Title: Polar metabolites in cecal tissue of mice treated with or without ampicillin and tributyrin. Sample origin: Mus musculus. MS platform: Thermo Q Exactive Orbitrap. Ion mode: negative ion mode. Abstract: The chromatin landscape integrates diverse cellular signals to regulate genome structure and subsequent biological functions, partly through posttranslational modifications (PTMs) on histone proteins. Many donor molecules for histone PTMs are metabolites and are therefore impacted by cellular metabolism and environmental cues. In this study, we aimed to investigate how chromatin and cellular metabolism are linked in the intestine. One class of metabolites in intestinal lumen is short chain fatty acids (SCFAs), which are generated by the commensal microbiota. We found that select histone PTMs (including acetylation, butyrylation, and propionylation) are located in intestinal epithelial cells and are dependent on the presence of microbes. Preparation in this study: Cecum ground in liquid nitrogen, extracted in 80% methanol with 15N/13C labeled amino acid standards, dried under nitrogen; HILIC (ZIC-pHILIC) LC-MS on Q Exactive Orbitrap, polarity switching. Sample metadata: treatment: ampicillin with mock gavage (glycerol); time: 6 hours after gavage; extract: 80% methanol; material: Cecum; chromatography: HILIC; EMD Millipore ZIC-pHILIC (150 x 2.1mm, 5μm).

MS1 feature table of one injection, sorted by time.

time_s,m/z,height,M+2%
584,61.972,1.5e5,-
584,62.992,8.2e4,-
584,481.208,1.4e5,6
584,616.292,1.2e5,-
586,146.966,3.5e5,-
586,266.089,1.5e5,-
586,173.046,5.5e4,-
588,112.052,4.8e5,-
588,190.072,1.2e5,-
588,261.109,6.8e4,-
588,136.101,5.5e4,-
588,132.092,5.4e4,-
590,63.992,4.1e5,-
590,126.905,2.2e5,-
590,253.031,1.9e5,-
590,62.004,1.5e5,-
590,196.028,1.2e5,-
590,61.008,1.1e5,-
590,127.051,5.2e4,-
590,577.120,1.7e5,5
592,146.966,4.2e5,-
592,62.985,2.5e5,-
592,162.940,5.9e4,-
593,350.120,6.4e4,-
594,446.116,1.8e5,6
594,487.237,7.1e4,-
594,489.104,6.5e4,-
595,209.067,4.2e5,-
595,283.078,2.8e5,-
595,213.012,8.9e4,-
596,492.079,2.0e5,5
597,163.061,1.9e5,-
597,429.082,1.3e5,-
597,285.040,5.8e4,-
597,143.071,5.5e4,-
597,194.997,5.4e4,-
599,145.052,3.6e5,-
599,132.057,2.8e5,-
599,120.057,1.6e5,-
599,131.036,1.6e5,-
599,181.051,1.1e5,-
599,171.067,8.3e4,-
599,288.120,5.4e4,-
601,178.018,1.9e5,-
601,61.997,7.7e4,-
601,100.041,6.9e4,-
601,142.051,6.4e4,-
603,289.037,2.8e5,-
603,285.094,2.5e5,-
603,205.978,1.2e5,-
603,61.972,6.3e4,-
603,288.041,6.1e4,-
605,72.988,3.4e5,-
605,113.024,9.4e4,-
607,74.025,1.7e5,-
607,268.104,6.4e4,-
607,403.306,5.3e4,-
607,461.208,9.0e4,-
607,625.298,6.7e4,-
609,222.098,2.3e5,-
609,60.977,1.1e5,-
609,320.115,9.7e4,-
609,258.079,8.9e4,-
609,91.031,8.7e4,-
609,135.031,6.7e4,-
609,110.025,5.2e4,-
609,571.040,6.9e4,90
611,89.079,1.1e5,-
611,648.301,1.5e5,-
612,89.051,3.7e5,-
612,134.036,1.2e5,-
612,136.052,9.0e4,-
614,130.051,3.9e5,-
614,166.054,3.5e5,-
614,115.021,2.4e5,-
614,116.035,1.8e5,-
614,277.073,9.5e4,-
615,566.124,7.6e4,7
616,88.998,4.9e5,-
616,288.084,1.4e5,-
616,88.970,1.2e5,-
617,499.219,1.2e5,-
620,61.997,6.7e4,-
622,145.052,3.8e5,-
622,151.061,1.8e5,-
622,92.025,1.6e5,-
622,72.993,1.4e5,-
622,136.052,1.2e5,-
622,134.036,1.0e5,-
622,89.079,9.0e4,-
622,99.020,6.4e4,-
622,484.174,4.9e4,-
624,115.040,1.4e5,-
624,199.072,1.4e5,-
624,96.970,1.3e5,-
624,61.008,9.8e4,-
624,249.079,9.4e4,-
624,637.142,2.9e5,9
624,473.130,8.9e4,15
626,202.108,1.1e5,-
626,193.024,5.9e4,-
626,633.295,2.3e5,-
626,444.181,9.2e4,-
627,111.009,3.5e5,-
627,292.140,2.3e5,-
627,250.039,8.0e4,-
627,173.045,5.7e4,-
628,656.298,5.0e5,-
628,469.208,1.0e5,-
628,492.185,6.8e4,-
628,500.226,5.2e4,-
629,150.042,2.0e5,-
629,226.996,9.7e4,-
629,391.065,9.6e4,-
629,209.012,5.0e4,-
630,443.108,6.0e4,-
631,57.034,3.2e5,-
631,100.041,1.3e5,-
631,191.002,9.0e4,-
631,294.993,8.0e4,-
633,217.035,3.1e5,-
633,177.077,2.0e5,-
633,145.052,2.0e5,-
633,209.030,1.9e5,-
633,72.993,1.1e5,-
633,120.057,9.5e4,-
633,157.052,7.8e4,-
633,171.067,7.3e4,-
633,175.025,6.5e4,-
633,149.994,5.5e4,-
633,201.052,5.2e4,-
635,94.981,3.9e5,-
635,142.999,1.8e5,-
635,321.091,1.6e5,-
635,165.040,1.0e5,-
635,237.061,1.0e5,-
635,107.044,9.2e4,-
635,68.014,8.2e4,-
635,82.030,7.7e4,-
635,107.025,6.7e4,-
635,78.959,5.2e4,-
637,82.041,3.1e5,-
637,132.057,2.4e5,-
637,65.998,9.8e4,-
637,90.010,9.3e4,-
637,130.041,8.4e4,-
637,150.067,8.1e4,-
637,108.020,8.0e4,-
637,159.067,7.7e4,-
637,124.052,7.3e4,-
637,147.068,7.1e4,-
637,133.052,7.1e4,-
637,118.041,7.0e4,-
637,113.036,4.9e4,-
637,81.046,4.9e4,-
637,467.193,8.5e4,-
639,72.990,1.9e5,-
639,251.059,6.8e4,-
639,172.062,6.2e4,-
639,565.120,2.6e5,-
641,59.014,3.2e5,-
641,256.086,2.8e5,-
641,217.083,2.2e5,-
641,223.039,6.1e4,-
643,72.993,1.1e5,-
643,152.023,8.6e4,-
643,93.046,6.2e4,-
643,196.109,5.7e4,-
645,565.214,2.1e5,5
645,607.131,1.9e5,7
647,103.999,1.0e5,-
647,128.072,6.6e4,-
647,301.056,5.2e4,-
647,585.056,9.3e4,6
649,60.977,6.3e4,-
651,471.203,6.6e4,8
651,526.144,5.0e4,14
652,84.991,1.2e5,-
654,274.112,1.2e5,-
654,351.074,7.0e4,-
654,161.009,4.9e4,-
655,535.110,1.3e5,6
656,229.083,2.3e5,-
656,59.014,2.1e5,-
656,65.014,7.4e4,-
656,95.025,6.5e4,-
656,122.036,5.7e4,-
657,553.193,1.2e5,7
658,146.046,3.2e5,21
658,162.023,6.1e4,-
662,197.067,4.8e5,-
662,311.115,4.1e5,-
662,328.045,1.2e5,-
662,310.119,9.9e4,-
662,66.010,7.1e4,-
662,473.109,5.1e4,-
664,309.100,1.1e5,-
664,178.072,1.0e5,-
664,118.051,9.9e4,-
666,122.086,4.3e5,-
666,120.070,3.1e5,-
666,169.098,2.6e5,-
666,59.014,1.9e5,-
666,266.124,1.2e5,-
666,288.072,1.1e5,-
666,141.067,1.1e5,-
666,220.083,1.1e5,-
666,263.161,1.0e5,-
666,195.051,1.0e5,-
666,239.140,7.9e4,-
666,140.035,5.1e4,-
668,149.045,3.6e5,-
668,116.035,3.4e5,-
668,281.108,3.1e5,-
668,263.097,3.0e5,9
668,201.124,2.3e5,-
668,308.135,7.7e4,-
668,251.097,6.7e4,-
670,190.036,4.2e5,-
670,204.088,1.0e5,-
670,353.126,9.3e4,-
670,145.052,8.6e4,-
672,126.031,1.7e5,-
672,115.040,1.6e5,-
672,134.028,6.2e4,-
673,163.025,2.3e5,-
673,159.030,1.3e5,-
673,135.030,1.0e5,-
673,129.007,9.4e4,-
673,114.936,9.0e4,-
673,220.018,8.3e4,-
673,85.004,7.3e4,-
673,349.100,5.5e4,-
673,226.083,4.9e4,-
675,287.150,5.4e4,-
677,170.021,2.4e5,-
677,247.093,2.0e5,-
677,239.067,1.7e5,-
677,72.993,1.5e5,-
677,320.037,1.1e5,-
677,184.073,9.5e4,-
677,265.119,6.1e4,-
677,124.040,5.0e4,-
677,220.065,5.0e4,-
678,791.387,1.5e5,-
679,111.009,4.2e5,-
679,226.996,2.0e5,-
679,196.073,1.8e5,-
679,140.986,1.6e5,-
679,395.136,1.3e5,-
679,310.097,1.2e5,-
679,225.007,9.2e4,-
679,349.002,8.6e4,-
679,116.929,8.5e4,-
679,299.098,7.7e4,-
679,236.005,7.2e4,-
679,393.085,6.5e4,-
679,228.993,6.3e4,-
679,167.002,6.2e4,-
680,459.221,1.2e5,4
680,455.085,1.1e5,-
680,577.120,8.2e4,8
680,565.177,6.1e4,-
681,112.988,2.5e5,-
681,117.019,1.8e5,-
681,254.015,1.5e5,-
681,253.093,6.9e4,-
682,535.110,1.1e5,6
683,84.009,1.9e5,-
687,381.121,1.9e5,-
687,72.993,1.3e5,-
687,349.125,8.2e4,-
687,217.083,8.0e4,-
687,133.051,5.0e4,-
689,103.040,3.5e5,-
689,320.062,3.3e5,-
689,72.991,8.1e4,-
689,144.067,7.5e4,-
689,185.093,7.1e4,-
689,154.087,6.2e4,-
689,319.078,6.0e4,-
689,473.117,3.8e5,8
691,302.052,3.9e5,-
691,176.056,1.0e5,-
691,196.023,7.9e4,-
693,134.049,3.9e5,-
693,207.107,1.4e5,-
693,156.013,9.7e4,-
693,131.010,9.3e4,-
693,190.072,6.3e4,-
693,314.113,5.2e4,-
693,209.067,4.9e4,-
693,793.402,6.4e4,11
695,125.024,6.7e4,-
697,112.023,1.9e5,-
697,204.124,7.5e4,-
698,131.035,2.2e5,-
698,72.991,1.3e5,-
698,175.025,9.0e4,-
698,114.936,8.5e4,-
698,187.109,7.4e4,-
698,132.067,7.3e4,-
698,147.086,7.0e4,-
698,308.074,5.8e4,-
698,397.115,5.0e4,-
698,110.025,4.9e4,-
700,106.041,4.0e5,-
700,366.109,3.1e5,-
700,143.035,3.1e5,-
700,278.124,1.3e5,-
700,159.077,6.8e4,-
700,173.057,5.5e4,-
700,162.049,5.3e4,-
700,95.014,5.1e4,-
702,186.113,1.2e5,-
702,187.072,1.1e5,-
702,127.015,9.9e4,-
702,215.033,6.7e4,-
704,126.031,2.3e5,-
704,188.093,1.2e5,-
704,146.961,1.1e5,-
704,326.109,9.1e4,-
704,139.007,7.4e4,-
704,242.052,7.3e4,-
704,114.020,6.7e4,-
704,89.052,5.0e4,-
706,174.956,4.8e5,-
706,74.025,1.7e5,-
706,122.025,1.5e5,-
706,130.984,1.1e5,-
706,338.073,1.0e5,-
706,100.004,9.8e4,-
706,114.989,8.6e4,-
706,104.035,8.4e4,-
706,142.051,8.2e4,-
706,236.005,7.4e4,-
706,142.026,5.0e4,-
708,273.073,4.9e5,-
708,116.035,3.9e5,-
708,206.046,2.6e5,-
708,254.015,2.1e5,-
708,98.025,2.0e5,-
708,144.030,1.6e5,-
708,126.020,1.5e5,-
708,139.007,1.4e5,-
708,159.979,1.2e5,-
708,226.966,9.6e4,-
708,97.004,9.1e4,-
708,182.013,6.2e4,-
710,114.031,1.2e5,-
710,265.094,5.4e4,-
712,195.044,1.8e5,-
712,225.024,8.0e4,-
712,274.076,6.3e4,-
712,595.131,2.1e5,7
714,369.121,1.2e5,-
716,317.018,1.1e5,-
716,228.071,6.9e4,-
718,72.991,1.4e5,-
718,176.002,7.1e4,-
718,79.957,7.1e4,-
718,125.991,5.6e4,-
718,549.161,1.2e5,4
720,102.020,2.2e5,-
720,94.981,5.2e4,-
722,307.070,1.2e5,-
722,116.935,5.5e4,-
723,161.009,3.3e5,-
723,59.014,2.3e5,-
724,544.161,5.8e4,-
725,106.041,4.5e5,-
725,83.025,2.0e5,-
725,122.976,1.8e5,-
725,171.066,9.4e4,-
725,221.973,8.6e4,-
725,92.007,6.0e4,-
725,110.036,5.8e4,-
725,381.085,5.0e4,-
726,546.253,2.0e5,6
727,338.114,2.6e5,-
727,203.067,2.4e5,-
727,248.054,9.0e4,-
727,265.074,6.2e4,-
728,563.141,4.4e5,6
728,548.193,5.1e4,-
729,71.014,3.4e5,-
729,190.094,2.5e5,-
729,217.048,1.9e5,31
729,362.146,1.8e5,-
729,114.936,9.9e4,-
729,264.028,5.5e4,-
731,221.067,3.1e5,-
731,256.094,2.7e5,-
731,59.014,2.5e5,-
731,117.019,2.1e5,-
731,171.041,8.0e4,-
731,244.145,7.2e4,-
731,207.068,6.8e4,-
731,310.089,5.7e4,-
732,565.121,3.5e5,7
